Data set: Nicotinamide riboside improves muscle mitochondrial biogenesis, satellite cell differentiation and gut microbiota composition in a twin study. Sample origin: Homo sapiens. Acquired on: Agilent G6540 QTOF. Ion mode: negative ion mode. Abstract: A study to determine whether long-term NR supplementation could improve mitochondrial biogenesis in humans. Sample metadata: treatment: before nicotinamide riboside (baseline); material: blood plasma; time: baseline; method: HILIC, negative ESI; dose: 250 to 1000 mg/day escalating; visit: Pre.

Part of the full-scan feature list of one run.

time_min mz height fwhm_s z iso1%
0.73 306.998 1.6e3 10 - -
0.73 366.998 1.5e3 23 - -
0.73 512.996 1.4e3 20 - -
0.73 436.999 1.3e3 7 - -
0.74 859.550 2.6e3 6 - -
0.74 490.994 1.5e3 9 - -
0.74 340.997 1.3e3 7 - -
0.75 601.001 1.5e3 20 - -
0.75 230.989 1.5e3 19 - -
0.75 506.996 1.4e3 24 - -
0.76 294.986 2.7e3 15 - -
0.76 588.996 1.4e3 6 - -
0.78 324.991 1.5e3 4 - -
0.79 117.056 8.6e3 2 - -
0.80 244.987 2.2e3 6 - -
0.81 876.556 1.4e3 12 - -
0.82 358.993 2.0e3 7 - -
0.82 454.994 1.3e3 15 - -
0.85 898.542 1.5e3 6 - -
0.85 268.986 1.4e3 4 - -
0.85 527.003 1.4e3 6 - -
0.89 570.993 1.3e3 9 - -
0.92 773.580 1.7e3 4 - -
0.93 129.056 4.5e3 4 - -
0.95 747.564 4.5e3 6 1 59
0.95 745.548 2.3e3 7 1 71
0.98 764.554 3.7e3 4 1 43
0.98 762.538 2.1e3 4 - -
0.98 736.523 1.3e3 3 - -
1.01 367.000 1.4e3 4 - -
1.02 314.991 1.6e3 20 - -
1.02 386.998 1.6e3 7 - -
1.02 254.989 1.5e3 5 - -
1.02 302.989 1.4e3 20 - -
1.02 518.997 1.4e3 19 - -
1.02 645.000 1.4e3 7 - -
1.02 693.001 1.3e3 42 - -
1.03 178.051 1.0e5 2 1 11
1.03 112.986 5.8e4 4 1 2
1.03 238.077 1.8e4 2 - -
